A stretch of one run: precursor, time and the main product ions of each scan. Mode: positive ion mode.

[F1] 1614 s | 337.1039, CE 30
m_z:65.058 | ab:10; m_z:120.071 | ab:10; m_z:121.033 | ab:12; m_z:179.847 | ab:9; m_z:213.768 | ab:23; m_z:213.780 | ab:53; m_z:219.128 | ab:10; m_z:245.809 | ab:9; m_z:285.840 | ab:10; m_z:317.373 | ab:11; m_z:337.104 | ab:100

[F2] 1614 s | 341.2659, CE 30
m_z:52.957 | ab:67; m_z:121.156 | ab:57; m_z:310.804 | ab:63; m_z:341.266 | ab:100

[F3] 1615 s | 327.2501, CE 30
m_z:89.060 | ab:40; m_z:128.954 | ab:18; m_z:212.818 | ab:100; m_z:327.251 | ab:95

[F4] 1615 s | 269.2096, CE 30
m_z:50.982 | ab:40; m_z:67.913 | ab:29; m_z:75.717 | ab:25; m_z:97.363 | ab:29; m_z:118.289 | ab:32; m_z:187.901 | ab:52; m_z:214.297 | ab:100

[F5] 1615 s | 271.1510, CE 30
m_z:103.142 | ab:12; m_z:108.020 | ab:15; m_z:229.105 | ab:14; m_z:271.151 | ab:100

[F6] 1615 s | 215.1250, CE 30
m_z:62.070 | ab:9; m_z:80.974 | ab:7; m_z:178.931 | ab:8; m_z:212.049 | ab:34; m_z:212.062 | ab:41; m_z:215.125 | ab:100

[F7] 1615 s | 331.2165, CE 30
m_z:56.037 | ab:9; m_z:224.821 | ab:11; m_z:247.734 | ab:11; m_z:319.769 | ab:12; m_z:331.216 | ab:100

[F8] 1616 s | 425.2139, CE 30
m_z:107.950 | ab:18; m_z:161.924 | ab:17; m_z:204.848 | ab:20; m_z:212.038 | ab:100; m_z:212.050 | ab:33; m_z:220.033 | ab:16

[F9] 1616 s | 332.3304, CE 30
m_z:58.914 | ab:10; m_z:149.059 | ab:100; m_z:159.815 | ab:9; m_z:168.792 | ab:9; m_z:214.877 | ab:15; m_z:214.889 | ab:30; m_z:229.150 | ab:10; m_z:332.330 | ab:38

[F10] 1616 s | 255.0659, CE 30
m_z:59.996 | ab:24; m_z:111.137 | ab:26; m_z:115.901 | ab:21; m_z:121.966 | ab:50; m_z:187.901 | ab:46; m_z:213.807 | ab:100; m_z:213.819 | ab:38; m_z:228.788 | ab:30; m_z:231.891 | ab:51; m_z:255.066 | ab:30

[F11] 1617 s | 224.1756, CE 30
m_z:55.947 | ab:23; m_z:73.065 | ab:26; m_z:121.066 | ab:24; m_z:123.894 | ab:25; m_z:224.175 | ab:100

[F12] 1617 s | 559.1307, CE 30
m_z:81.897 | ab:85; m_z:161.896 | ab:100; m_z:220.125 | ab:90; m_z:327.727 | ab:87; m_z:329.823 | ab:89; m_z:530.066 | ab:92

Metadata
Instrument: Thermo Q Exactive HF-X Orbitrap
Study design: Lipidomics of plasma lipoprotein fractions separated by size exclusion chromatography from transgenic mice carrying human PNPLA3 I148M or wild-type PNPLA3. The aim is to compare triglyceride abundance across VLDL fractions to assess VLDL secretion differences.
Preparation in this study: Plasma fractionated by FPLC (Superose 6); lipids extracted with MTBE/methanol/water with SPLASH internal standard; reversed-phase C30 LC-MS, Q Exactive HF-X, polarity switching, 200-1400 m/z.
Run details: run type: pooled QC; method: reversed phase C30, polarity switching; sec fraction: QC Pool; material: Blood (plasma)
Data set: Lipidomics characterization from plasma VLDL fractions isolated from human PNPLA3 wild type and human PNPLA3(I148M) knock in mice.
